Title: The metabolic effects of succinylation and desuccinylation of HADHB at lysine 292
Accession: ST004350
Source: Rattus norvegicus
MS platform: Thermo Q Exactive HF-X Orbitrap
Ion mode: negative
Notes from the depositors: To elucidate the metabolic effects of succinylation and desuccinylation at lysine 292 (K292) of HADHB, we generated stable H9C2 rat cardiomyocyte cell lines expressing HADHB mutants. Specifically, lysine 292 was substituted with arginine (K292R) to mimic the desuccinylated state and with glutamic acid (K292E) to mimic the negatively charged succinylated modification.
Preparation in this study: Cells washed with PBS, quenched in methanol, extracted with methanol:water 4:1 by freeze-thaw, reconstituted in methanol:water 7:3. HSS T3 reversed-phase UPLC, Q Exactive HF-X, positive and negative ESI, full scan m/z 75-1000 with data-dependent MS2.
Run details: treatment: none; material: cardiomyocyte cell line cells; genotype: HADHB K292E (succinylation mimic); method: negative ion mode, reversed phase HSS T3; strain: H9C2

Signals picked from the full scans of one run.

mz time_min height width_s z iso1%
466.314 7.92 6.4e5 6 - -
337.311 7.93 3.4e6 5 1 27
355.158 7.93 3.0e6 5 1 30
446.331 7.93 2.6e6 14 1 22
166.017 7.93 2.2e6 8 - -
369.302 7.93 1.4e6 5 - -
793.503 7.93 1.2e6 8 - -
327.289 7.93 1.1e6 4 - -
582.548 7.93 9.7e5 4 - -
293.207 7.93 9.6e5 4 - -
339.253 7.93 9.2e5 7 - -
283.111 7.93 8.5e5 15 - -
367.321 7.93 7.9e5 14 - -
790.536 7.93 7.6e5 5 - -
134.046 7.93 7.5e5 15 - -
583.039 7.93 7.4e5 13 - -
700.522 7.93 7.2e5 11 - -
119.975 7.93 6.5e5 41 - -
723.128 7.93 6.2e5 5 - -
759.517 7.93 6.1e5 5 - -
397.332 7.93 5.5e5 6 - -
174.022 7.93 4.2e5 13 - -
489.278 7.95 4.2e6 15 1 35
337.275 7.95 2.6e6 5 - -
291.210 7.95 2.5e6 5 - -
268.228 7.95 1.2e6 5 - -
721.129 7.95 9.9e5 8 - -
326.277 7.95 6.9e5 5 - -
356.264 7.95 5.8e5 5 - -
760.518 7.95 5.4e5 16 - -
743.485 7.95 5.3e5 8 - -
401.272 7.96 9.7e5 21 - -
572.484 7.96 9.0e5 7 - -
355.284 7.97 2.7e6 5 1 27
301.238 7.97 1.1e6 4 - -
373.296 7.97 1.1e6 5 - -
374.044 7.97 8.7e5 17 - -
111.019 7.97 6.0e5 13 - -
298.048 7.97 5.3e5 16 - -
354.303 7.97 5.0e5 4 - -
84.008 7.98 3.6e6 5 - -
793.168 7.98 1.8e6 8 - -
314.078 7.98 1.7e6 8 - -
106.045 7.98 1.4e6 7 - -
167.037 7.98 1.1e6 8 - -
144.991 7.98 7.6e5 12 - -
341.306 7.98 7.4e5 5 - -
138.019 7.98 6.8e5 11 - -
129.055 7.98 6.8e5 14 - -
171.102 7.98 5.9e5 11 - -
822.531 7.98 4.3e5 5 - -
90.009 8.00 4.3e6 3 - -
121.051 8.00 3.0e6 8 - -
795.164 8.00 1.6e6 9 1 63
105.045 8.00 1.4e6 3 - -
144.056 8.00 1.3e6 4 - -
146.054 8.00 1.2e6 8 - -
89.013 8.00 1.2e6 2 - -
155.035 8.00 1.2e6 2 - -
371.064 8.00 1.1e6 10 - -
173.082 8.00 1.1e6 14 - -
108.019 8.00 1.0e6 8 - -
225.061 8.00 8.9e5 8 - -
182.046 8.00 8.7e5 10 - -
185.083 8.00 8.5e5 3 - -
363.184 8.00 8.0e5 5 - -
229.214 8.00 7.8e5 3 - -
146.071 8.00 6.8e5 10 - -
181.051 8.00 5.2e5 10 - -
166.039 8.01 1.4e6 9 - -
317.225 8.01 1.2e6 5 - -
149.009 8.02 3.2e6 9 - -
794.164 8.02 1.0e6 10 - -
307.122 8.02 6.1e5 6 - -
137.023 8.02 5.8e5 10 - -
200.057 8.02 5.6e5 8 - -
146.035 8.02 5.4e5 7 - -
448.378 8.02 5.4e5 5 - -
351.185 8.04 4.8e6 6 1 23
327.254 8.04 3.1e6 5 1 22
790.548 8.04 5.3e5 7 - -
325.311 8.04 3.8e5 9 - -
89.023 8.05 4.9e6 12 - -
87.008 8.05 2.0e6 13 - -
386.272 8.05 7.5e5 5 - -
479.357 8.05 4.2e5 25 - -
147.067 8.06 4.3e6 4 - -
120.056 8.06 3.6e6 7 - -
205.073 8.06 2.7e6 8 - -
124.051 8.06 2.5e6 4 - -
286.220 8.06 2.4e6 6 1 18
109.040 8.06 2.3e6 11 - -
107.024 8.06 1.4e6 4 - -
252.100 8.06 1.3e6 6 - -
196.062 8.06 1.2e6 6 - -
211.073 8.06 1.2e6 6 - -
104.024 8.06 1.1e6 9 - -
183.004 8.06 9.9e5 13 - -
174.078 8.06 9.5e5 4 - -
149.046 8.06 8.5e5 7 - -
147.030 8.06 7.9e5 8 - -
239.105 8.06 7.4e5 8 - -
158.071 8.06 6.2e5 8 - -
164.045 8.06 5.5e5 8 - -
95.024 8.06 5.4e5 8 - -
357.013 8.06 5.0e5 13 - -
165.032 8.06 4.3e5 5 - -
143.070 8.06 4.0e5 6 - -
150.066 8.06 3.7e5 7 - -
133.051 8.07 4.7e6 3 - -
92.024 8.07 3.6e6 3 - -
132.055 8.07 3.6e6 7 - -
134.035 8.07 2.5e6 4 - -
163.061 8.07 2.4e6 17 - -
91.029 8.07 1.9e6 3 - -
120.019 8.07 8.0e5 8 - -
160.062 8.07 7.0e5 10 - -
187.073 8.07 5.9e5 8 - -
123.055 8.07 5.5e5 8 - -
250.144 8.07 4.2e5 10 - -
339.289 8.09 3.3e6 7 - -
639.557 8.09 2.3e6 4 1 39
383.315 8.09 1.1e6 4 - -
436.202 8.09 5.9e5 6 - -
284.268 8.10 6.2e5 7 - -
327.289 8.10 5.7e5 7 - -
256.304 8.10 4.3e5 8 - -
293.248 8.11 9.1e5 5 - -
363.326 8.11 4.1e5 5 - -
371.280 8.11 3.9e5 14 - -
188.951 8.11 3.8e5 4 - -
307.265 8.13 1.3e6 5 - -
101.023 8.13 6.9e5 12 - -
353.269 8.13 4.2e5 6 - -
381.301 8.13 3.8e5 21 - -
179.056 8.14 5.4e5 6 - -
413.283 8.15 3.8e5 6 - -
544.450 8.16 5.8e5 7 - -
743.485 8.16 5.8e5 15 - -
160.936 8.16 5.0e5 9 - -
255.208 8.18 1.5e6 4 - -
475.365 8.18 6.5e5 14 - -
309.173 8.18 4.6e5 8 - -
819.514 8.19 3.6e6 15 1 52
771.512 8.19 3.1e6 15 - -
745.501 8.19 3.0e6 15 - -
795.511 8.19 1.8e6 15 1 58
821.532 8.19 1.6e6 9 1 51
420.224 8.19 1.3e6 9 1 24
793.499 8.19 1.1e6 16 1 54
769.499 8.19 1.0e6 17 - -
738.504 8.19 7.6e5 15 - -
759.517 8.19 6.8e5 15 - -
679.500 8.19 5.8e5 7 - -
510.291 8.19 5.8e5 10 - -
841.505 8.19 5.5e5 6 - -
865.500 8.19 4.8e5 5 - -
843.513 8.19 3.8e5 22 - -
845.529 8.19 3.8e5 12 - -
747.517 8.20 4.0e6 15 - -
772.525 8.20 4.0e6 15 1 53
720.495 8.20 3.4e6 15 1 45
255.256 8.20 1.4e6 5 - -
600.509 8.20 1.2e6 6 - -
797.527 8.20 9.0e5 16 1 58
817.502 8.20 6.8e5 8 1 49
717.525 8.20 5.7e5 15 - -
355.158 8.20 4.9e5 8 - -
157.051 8.21 3.2e6 3 - -
130.040 8.21 3.1e6 3 - -
118.040 8.21 2.8e6 3 - -
172.062 8.21 2.7e6 3 - -
171.067 8.21 1.9e6 3 - -
213.089 8.21 1.9e6 3 - -
133.051 8.21 1.8e6 3 - -
186.077 8.21 1.8e6 4 - -
120.056 8.21 1.7e6 3 - -
132.055 8.21 1.7e6 4 - -
92.024 8.21 1.5e6 4 - -
790.537 8.21 1.4e6 19 - -
480.310 8.21 1.0e6 15 - -
225.089 8.21 1.0e6 4 - -
788.524 8.21 7.3e5 25 1 75
737.537 8.21 7.1e5 9 - -
768.553 8.21 6.7e5 15 - -
762.503 8.21 6.7e5 8 - -
714.511 8.21 5.4e5 14 - -
764.518 8.23 1.5e6 15 - -
279.269 8.23 5.4e5 6 - -
599.065 8.23 4.3e5 5 - -
613.544 8.24 2.4e6 3 1 42
595.157 8.24 7.0e5 4 - -
421.369 8.25 1.8e6 6 1 37
365.341 8.25 4.3e5 8 - -
674.508 8.25 3.8e5 12 - -
307.300 8.27 4.5e6 4 1 26
774.546 8.27 4.0e6 15 1 42
339.288 8.27 3.6e6 5 1 19
627.558 8.27 3.6e6 4 1 44
766.543 8.27 2.7e6 16 - -
464.313 8.27 2.1e6 15 - -
639.557 8.27 2.0e6 4 1 45
700.527 8.27 1.6e6 15 1 55
742.540 8.27 1.6e6 15 1 45
736.529 8.27 1.5e6 15 1 43
716.525 8.27 1.1e6 15 - -
726.544 8.27 9.8e5 19 1 35
698.516 8.27 8.7e5 15 1 49
740.523 8.27 7.5e5 17 1 39
734.513 8.27 7.0e5 15 1 43
672.499 8.27 6.9e5 14 - -
80.279 8.27 4.3e5 16 - -
83.170 8.27 4.1e5 16 - -
420.297 8.27 4.0e5 4 - -
760.531 8.28 8.5e5 17 1 51
363.185 8.28 6.4e5 5 - -
791.544 8.28 6.1e5 15 - -
709.596 8.28 6.1e5 3 - -
714.501 8.28 5.7e5 8 - -
90.009 8.29 3.3e6 5 - -
118.040 8.29 3.2e6 5 - -
157.051 8.29 3.2e6 4 - -
172.062 8.29 3.1e6 5 - -
325.274 8.29 1.4e6 5 1 20
108.019 8.29 1.0e6 5 - -
144.056 8.29 6.7e5 8 - -
281.234 8.29 6.3e5 5 - -
341.306 8.32 1.4e6 5 - -
602.511 8.32 3.9e5 14 - -
703.219 8.33 2.1e6 4 1 34
509.457 8.33 1.2e6 8 1 33
295.122 8.33 4.0e5 4 - -
353.304 8.34 3.3e6 5 1 28
727.269 8.34 7.6e5 3 - -
87.002 8.34 4.5e5 7 - -
427.298 8.36 2.9e6 5 1 26
724.529 8.36 1.9e6 5 - -
490.280 8.36 1.7e6 24 - -
600.515 8.36 1.2e6 17 1 44
679.509 8.36 7.9e5 18 1 57
372.276 8.36 5.5e5 12 - -
425.201 8.37 2.5e6 5 1 35
147.084 8.37 1.6e6 5 - -
338.251 8.37 1.5e6 5 1 27
770.499 8.37 4.4e5 14 - -
269.195 8.37 3.9e5 15 - -
423.324 8.38 4.9e5 4 - -
449.203 8.38 4.7e5 5 - -
724.520 8.41 1.3e6 18 - -
703.549 8.41 6.0e5 12 1 43
597.094 8.42 3.8e5 5 - -
134.071 8.42 3.7e5 10 - -
130.040 8.43 4.2e6 3 - -
157.051 8.43 3.0e6 5 - -
120.056 8.43 3.0e6 4 - -
133.051 8.43 3.0e6 3 - -
118.040 8.43 2.4e6 5 - -
186.077 8.43 2.4e6 5 - -
132.055 8.43 2.3e6 5 - -
172.062 8.43 2.3e6 3 - -
147.067 8.43 2.2e6 5 - -
90.009 8.43 2.2e6 4 - -
171.067 8.43 2.2e6 5 - -
134.035 8.43 1.7e6 3 - -
116.024 8.43 1.5e6 3 - -
213.089 8.43 1.5e6 3 - -
91.029 8.43 1.4e6 3 - -
91.021 8.43 1.2e6 10 - -
198.078 8.43 1.2e6 6 - -
225.088 8.43 1.2e6 5 - -
158.047 8.43 1.0e6 6 - -
184.062 8.43 9.9e5 3 - -
237.090 8.43 8.1e5 6 - -
365.304 8.43 8.1e5 7 - -
89.014 8.43 7.9e5 16 - -
105.045 8.43 6.9e5 7 - -
212.093 8.43 6.4e5 4 - -
155.035 8.43 6.2e5 7 - -
211.072 8.43 6.1e5 6 - -
136.050 8.43 6.0e5 7 - -
196.062 8.43 6.0e5 6 - -
594.509 8.43 4.3e5 7 - -
425.306 8.43 4.0e5 4 - -
85.003 8.43 3.7e5 18 - -
135.030 8.45 1.3e6 4 - -
570.467 8.45 1.2e6 8 1 35
171.138 8.45 8.6e5 15 - -
171.101 8.45 8.4e5 5 - -
112.051 8.45 5.7e5 4 - -
229.214 8.45 5.2e5 15 - -
157.122 8.45 5.0e5 5 - -
655.421 8.45 4.9e5 3 - -
597.087 8.45 4.7e5 14 - -
297.047 8.47 5.4e6 5 1 24
489.277 8.47 5.2e6 33 - -
315.074 8.47 4.5e6 4 1 22
149.009 8.47 4.3e6 5 - -
93.000 8.47 3.1e6 4 - -
645.132 8.47 2.3e6 4 1 56
166.039 8.47 1.7e6 5 1 12
224.028 8.47 1.5e6 14 - -
167.037 8.47 1.4e6 5 - -
225.062 8.47 9.8e5 5 - -
394.296 8.47 6.2e5 3 - -
91.956 8.47 4.3e5 3 - -
150.008 8.47 4.0e5 5 - -
350.305 8.48 1.0e6 5 1 22
396.313 8.48 8.0e5 7 - -
599.072 8.48 5.1e5 25 - -
92.021 8.48 4.5e5 6 - -
369.336 8.50 5.1e5 5 - -
172.062 8.51 4.4e6 5 - -
92.024 8.51 4.2e6 5 - -
186.077 8.51 4.1e6 5 - -
171.067 8.51 3.8e6 5 1 9
159.067 8.51 3.1e6 5 - -
116.024 8.51 2.6e6 5 - -
198.078 8.51 2.6e6 5 - -
205.073 8.51 2.5e6 5 - -
163.061 8.51 2.1e6 5 - -
104.024 8.51 2.0e6 5 - -
184.062 8.51 1.9e6 9 - -
188.093 8.51 1.4e6 9 - -
237.089 8.51 1.3e6 5 - -
341.270 8.51 1.3e6 8 1 17
146.054 8.51 1.3e6 6 - -
252.100 8.51 1.3e6 6 - -
169.051 8.51 1.1e6 5 - -
173.046 8.51 9.6e5 6 - -
136.050 8.51 9.4e5 5 - -
227.105 8.51 9.1e5 11 - -
160.062 8.51 9.1e5 6 - -
148.062 8.51 9.0e5 6 - -
374.044 8.51 7.6e5 21 - -
182.046 8.51 7.5e5 5 - -
142.040 8.51 7.2e5 10 - -
223.073 8.51 6.6e5 12 - -
146.035 8.51 6.3e5 15 - -
164.046 8.51 5.9e5 11 - -
200.057 8.51 5.2e5 14 - -
135.067 8.51 5.1e5 11 - -
187.073 8.51 5.0e5 8 - -
202.073 8.51 5.0e5 11 - -
132.019 8.51 4.9e5 13 - -
195.066 8.51 4.4e5 15 - -
123.019 8.51 4.4e5 11 - -
181.051 8.51 4.4e5 8 - -
191.057 8.51 4.1e5 12 - -
204.088 8.51 4.0e5 11 - -
133.040 8.51 3.8e5 15 - -
174.078 8.52 7.3e5 6 - -
183.067 8.54 1.1e6 15 - -
200.093 8.54 9.3e5 5 - -
239.105 8.54 8.8e5 12 - -
187.061 8.54 7.2e5 6 - -
264.100 8.54 5.9e5 6 - -
396.279 8.54 5.2e5 6 - -
146.047 8.54 5.0e5 5 - -
143.070 8.54 3.8e5 16 - -
91.029 8.55 2.7e6 5 - -
213.089 8.55 2.4e6 5 - -
90.009 8.55 2.2e6 5 - -
427.298 8.55 1.9e6 8 1 40
225.088 8.55 1.8e6 5 - -
107.024 8.55 1.7e6 9 - -
394.277 8.55 1.4e6 5 - -
627.557 8.55 1.4e6 4 1 33
93.008 8.55 1.2e6 5 - -
122.035 8.55 1.2e6 5 - -
144.056 8.55 1.1e6 9 - -
158.046 8.55 1.1e6 5 - -
210.077 8.55 1.1e6 5 - -
108.019 8.55 1.1e6 5 - -
155.035 8.55 8.9e5 12 - -
106.033 8.55 8.6e5 5 - -
196.062 8.55 8.3e5 8 - -
101.023 8.55 8.2e5 20 - -
211.073 8.55 7.8e5 8 - -
94.004 8.55 7.4e5 6 - -
199.073 8.55 6.9e5 9 - -
99.008 8.55 5.4e5 20 - -
201.089 8.55 4.4e5 8 - -
84.027 8.55 3.9e5 9 - -
379.321 8.56 4.7e5 9 - -
297.280 8.57 3.0e6 5 1 20
296.258 8.57 2.5e6 3 1 18
141.016 8.57 9.8e5 19 - -
250.144 8.57 5.4e5 17 - -
408.314 8.57 4.2e5 3 - -
421.368 8.59 9.8e5 6 1 27
234.976 8.60 4.3e5 16 - -
818.595 8.60 4.1e5 18 - -
157.086 8.60 3.8e5 18 - -
118.040 8.61 4.8e6 3 - -
120.056 8.61 4.2e6 4 - -
147.067 8.61 4.1e6 3 - -
119.034 8.61 3.9e6 10 - -
132.055 8.61 3.8e6 3 - -
124.051 8.61 3.0e6 3 - -
121.051 8.61 2.8e6 4 - -
